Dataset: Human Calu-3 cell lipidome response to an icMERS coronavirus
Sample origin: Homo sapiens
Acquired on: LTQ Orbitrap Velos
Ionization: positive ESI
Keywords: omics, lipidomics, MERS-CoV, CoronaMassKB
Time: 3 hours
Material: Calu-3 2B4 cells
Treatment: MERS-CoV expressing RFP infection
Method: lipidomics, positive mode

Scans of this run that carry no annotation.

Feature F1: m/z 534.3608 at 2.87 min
320.1137 4
375.1713 16
376.1751 68
377.1781 91
431.2285 3
432.2380 44
433.2404 100
488.3013 8
489.3031 49
534.3629 10

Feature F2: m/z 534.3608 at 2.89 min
431.3367 3
432.2995 13
433.3056 17
487.4759 4
488.4256 44
489.3852 100

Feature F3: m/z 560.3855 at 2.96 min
367.3785 3
479.4225 5
487.4742 3
497.2957 22
515.4341 41
525.3795 4
542.5073 17
543.3793 100
551.7691 7
552.5235 4

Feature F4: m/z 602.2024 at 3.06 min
268.0683 100
407.3029 7
408.3241 8
521.3755 11
539.4626 20
557.5197 13
567.4632 40
584.5540 36
585.4385 80
593.6205 23

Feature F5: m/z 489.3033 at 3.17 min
133.0861 4
319.1080 3
320.1131 14
321.1152 14
375.1722 11
376.1751 65
377.1780 100
432.2383 6
433.2408 18

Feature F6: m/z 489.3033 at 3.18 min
376.2250 7
377.2198 11
431.2950 3
432.3480 29
433.3118 100
444.3307 3
471.4151 2

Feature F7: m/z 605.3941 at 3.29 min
102.0345 4
128.9534 100
161.1690 4
171.0817 4
186.9954 6
211.0341 14
276.9863 18
292.9593 23
293.0363 6
394.3126 4

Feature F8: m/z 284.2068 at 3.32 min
89.0523 46
133.0816 40
134.0616 44
152.0334 42
161.9649 48
178.1772 60
203.0129 46
239.1185 100
266.1463 40
267.2514 65

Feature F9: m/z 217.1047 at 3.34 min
89.0735 7
135.0340 18
155.0724 66
157.1529 6
159.0206 6
171.0876 7
173.1295 60
189.0577 7
199.1134 100
200.1900 12

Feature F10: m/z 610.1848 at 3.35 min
149.0449 13
221.0845 30
239.0951 10
266.9992 11
281.0513 19
285.0098 21
299.0619 13
355.0702 100
400.9846 14
415.0371 11

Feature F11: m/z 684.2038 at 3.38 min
149.0449 26
221.0845 44
225.0431 25
281.0513 19
285.0100 16
341.0178 100
355.0703 63
359.0287 77
400.9850 15
429.0887 40

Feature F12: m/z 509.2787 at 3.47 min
356.1640 21
363.3424 16
392.1874 15
453.3736 22
465.1304 45
478.4470 30
489.2026 26
491.3291 100
492.1743 42
500.0148 21

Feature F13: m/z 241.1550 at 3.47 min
93.9194 1
98.0992 1
104.0119 1
130.0944 1
131.8294 1
175.8673 1
241.1549 100

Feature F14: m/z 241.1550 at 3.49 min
109.0675 9
135.1273 10
139.9464 24
183.9221 11
196.1680 50
197.0772 18
205.2203 16
213.2677 13
223.1831 100
224.1947 10

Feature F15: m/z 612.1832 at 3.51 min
149.0449 20
221.0843 35
281.0513 16
283.0489 13
285.0098 18
355.0700 61
356.0706 38
357.0676 100
402.9831 17
417.0355 14

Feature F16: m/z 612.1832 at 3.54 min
221.1138 5
280.9719 3
283.0339 3
355.0709 60
356.0733 41
357.0500 100
371.2003 2
373.0721 6
579.2051 10
595.1585 6

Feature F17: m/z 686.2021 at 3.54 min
149.0450 51
221.0843 63
341.0178 89
342.0175 47
343.0155 100
355.0703 56
357.0677 67
359.0287 73
361.0264 77
431.0864 53

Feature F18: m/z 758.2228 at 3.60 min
147.0659 22
149.0450 75
221.0847 44
225.0431 30
281.0513 100
299.0622 71
326.9662 24
341.0184 65
359.0287 43
415.0369 23

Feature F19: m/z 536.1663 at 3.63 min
147.0655 13
149.0448 44
221.0844 13
223.0636 10
281.0511 100
299.0617 70
326.9655 13
341.0176 15
344.9767 14
415.0366 44

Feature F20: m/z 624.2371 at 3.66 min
147.0655 9
149.0449 35
207.0326 19
221.0844 100
225.0429 52
239.0953 31
281.0509 28
295.1028 36
299.0618 21
369.1209 10

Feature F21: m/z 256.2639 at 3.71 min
102.0455 11
140.0995 24
174.1728 26
195.1319 20
196.1082 100
200.2062 8
211.1958 8
225.1025 10
238.2261 44
239.1610 50

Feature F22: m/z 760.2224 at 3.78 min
281.0896 53
282.0776 22
283.0553 44
429.1881 41
430.2568 20
431.1230 56
503.0184 36
504.1768 25
505.1620 100
743.3667 13

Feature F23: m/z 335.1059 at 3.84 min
159.9268 100
174.1457 3
176.0108 52
203.1133 11
216.9673 48
220.0175 6
303.2038 5
307.1268 4
317.1817 18
335.1025 89

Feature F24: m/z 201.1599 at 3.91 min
74.0095 100
102.0167 10
123.0475 15
138.0461 78
156.0794 42
168.1121 31
171.0851 16
173.1067 12
183.0852 10
184.1692 12

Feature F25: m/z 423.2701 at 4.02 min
122.9725 36
275.2081 27
329.3785 28
335.2376 43
347.2472 39
365.1833 49
405.3087 100
406.1175 38
407.1226 47
415.2321 54

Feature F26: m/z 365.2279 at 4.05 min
104.0420 15
174.1485 100

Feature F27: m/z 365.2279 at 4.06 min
174.1956 100
177.0593 10
302.1940 12
305.2014 11
306.3464 11
308.2237 13
320.2445 16
347.4158 59
348.3281 27
349.2813 9

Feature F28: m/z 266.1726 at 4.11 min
145.0383 12
177.9863 6
189.1736 9
206.1856 9
207.1983 13
208.2451 8
209.0420 17
234.1873 8
248.2234 100
249.1954 62

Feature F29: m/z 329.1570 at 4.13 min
136.9595 21
181.0654 21
183.0002 32
195.1615 13
197.0550 59
239.1085 12
252.9457 24
255.1085 100
269.2123 13
311.1876 16

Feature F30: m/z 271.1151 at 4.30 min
113.0592 43
122.9992 23
137.0549 30
139.0609 49
141.0966 25
155.9060 12
171.1346 29
197.1415 100
225.1521 20
253.1498 50

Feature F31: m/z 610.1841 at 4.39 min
149.0450 12
221.0847 30
239.0953 9
266.9993 10
281.0515 19
285.0100 21
299.0622 13
355.0704 100
400.9850 14
415.0373 10

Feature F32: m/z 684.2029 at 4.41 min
149.0449 28
221.0845 45
225.0432 26
281.0514 17
285.0101 16
341.0178 100
355.0703 67
359.0287 74
400.9851 14
429.0887 38

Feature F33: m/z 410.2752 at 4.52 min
97.1133 31
123.0481 48
141.1042 37
323.2621 29
329.2729 100
347.2504 56
365.4161 29
366.1669 26
392.2885 92
393.2290 59

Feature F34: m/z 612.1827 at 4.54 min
149.0450 19
221.0846 35
281.0514 16
285.0097 17
287.0066 14
355.0703 62
356.0707 36
357.0677 100
402.9827 17
417.0351 14

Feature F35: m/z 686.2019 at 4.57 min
149.0448 48
221.0845 62
341.0175 90
342.0184 45
343.0155 100
355.0699 57
357.0675 69
359.0285 64
361.0263 78
431.0869 48

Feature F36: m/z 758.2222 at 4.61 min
149.0448 63
221.0844 49
225.0434 25
281.0511 100
299.0619 71
341.0175 71
344.9767 16
355.0700 47
359.0287 48
415.0366 62

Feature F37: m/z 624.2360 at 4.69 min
147.0654 13
149.0448 29
207.0323 21
221.0844 100
225.0429 54
239.0951 28
281.0513 28
295.1030 36
299.0617 18
355.0703 9

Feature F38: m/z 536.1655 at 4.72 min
147.0655 13
149.0447 47
221.0839 12
281.0510 100
299.0616 72
326.9663 11
341.0177 15
344.9764 14
359.0287 12
415.0365 47

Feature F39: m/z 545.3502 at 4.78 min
401.1713 24
471.3475 39
483.4186 30
499.2828 20
500.9836 38
502.1355 31
510.1343 24
527.4725 100
528.3094 32
537.3777 32

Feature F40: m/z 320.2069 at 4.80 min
157.0713 15
185.1037 10
192.1544 8
226.9190 7
235.1033 7
245.1425 8
264.0745 22
285.1776 37
302.2636 35
303.1944 100

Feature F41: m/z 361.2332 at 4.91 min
129.0338 16
251.1996 19
287.2011 17
298.1450 21
301.7051 19
316.3512 22
324.0316 18
325.3929 19
343.2315 100
344.1957 19

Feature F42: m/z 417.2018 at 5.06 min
329.1481 50
332.3148 44
335.0331 40
358.0707 24
359.2293 35
372.1941 25
381.3625 25
389.2514 23
399.2070 100
400.2714 46

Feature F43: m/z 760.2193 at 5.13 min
281.0467 60
282.0637 23
283.0359 27
299.1133 15
429.2032 34
430.0802 21
431.0817 33
503.1883 49
504.2667 24
505.1950 100

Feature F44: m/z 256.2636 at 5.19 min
175.0965 9
196.1450 6
198.2176 19
199.1499 6
210.2609 9
221.1987 17
224.1716 7
238.2045 35
239.1319 100
240.1870 6

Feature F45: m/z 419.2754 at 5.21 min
127.1369 38
275.1100 59
297.3047 19
299.2887 23
361.3007 39
373.3680 26
374.3491 100
387.2319 21
401.2802 51
402.2668 27

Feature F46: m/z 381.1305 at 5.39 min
225.1499 3
250.1321 4
279.1274 5
307.1310 4
336.2733 7
345.1027 5
349.2079 3
350.2076 3
363.2292 16
381.1353 100

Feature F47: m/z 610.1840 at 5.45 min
149.0449 13
221.0844 30
239.0951 9
266.9991 10
281.0512 20
285.0098 22
299.0618 14
355.0701 100
400.9847 14
415.0368 11

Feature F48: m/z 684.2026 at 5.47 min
149.0450 26
221.0845 47
225.0432 26
281.0514 17
285.0099 18
341.0179 100
355.0703 64
359.0287 74
400.9846 16
429.0886 39

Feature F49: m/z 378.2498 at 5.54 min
116.9505 3
158.0300 3
190.8814 3
222.7917 3
228.9412 4
277.1543 6
280.3331 3
292.2021 43
332.2315 8
360.2279 100

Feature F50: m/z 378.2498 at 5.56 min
98.9688 4
292.2049 100
293.0446 8
315.1924 4
318.1825 4
333.1969 4
343.2587 4
346.2819 3
360.2440 63
361.2754 15

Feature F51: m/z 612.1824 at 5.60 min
149.0448 21
221.0843 34
223.0808 15
281.0511 19
285.0096 19
287.0069 15
355.0700 67
356.0703 39
357.0675 100
402.9824 18

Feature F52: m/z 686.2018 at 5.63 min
149.0449 48
221.0844 69
341.0175 92
342.0182 53
343.0154 100
355.0700 56
357.0677 66
359.0285 60
361.0262 74
431.0870 46

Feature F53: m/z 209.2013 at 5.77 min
109.1179 9
113.0645 9
122.9837 58
135.0173 20
149.0252 69
151.1099 9
163.1049 16
165.1202 8
173.1175 13
191.1285 100

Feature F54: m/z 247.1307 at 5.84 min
123.8737 72
149.0624 47
151.0491 28
187.1736 31
189.1455 26
201.0320 31
205.1045 29
219.1360 70
229.1743 100
230.0786 27

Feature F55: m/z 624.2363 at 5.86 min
147.0653 13
149.0448 34
207.0324 21
221.0843 100
225.0429 60
239.0950 29
281.0510 34
295.1028 41
299.0614 23
369.1215 11

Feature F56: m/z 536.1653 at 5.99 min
147.0656 18
149.0449 58
221.0843 14
281.0512 100
299.0619 69
326.9662 19
341.0183 13
344.9762 22
359.0291 10
415.0365 23

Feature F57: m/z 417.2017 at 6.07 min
195.1606 18
229.9150 17
359.2209 41
361.0971 20
372.3597 25
373.2969 15
382.3892 21
385.2243 15
399.3532 100
400.2208 23

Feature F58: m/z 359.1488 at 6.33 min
91.0651 15
249.1642 21
251.1333 30
267.0725 26
294.2213 14
296.2928 15
341.1735 90
342.3973 20
356.2289 14
359.1468 100

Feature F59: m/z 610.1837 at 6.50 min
149.0448 14
221.0843 31
239.0950 9
266.9990 12
281.0511 20
285.0096 20
299.0617 14
355.0699 100
400.9843 14
415.0366 10

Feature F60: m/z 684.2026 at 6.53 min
149.0449 29
221.0844 44
225.0430 25
281.0512 19
285.0099 18
341.0176 100
355.0701 69
359.0287 74
400.9847 16
429.0883 40
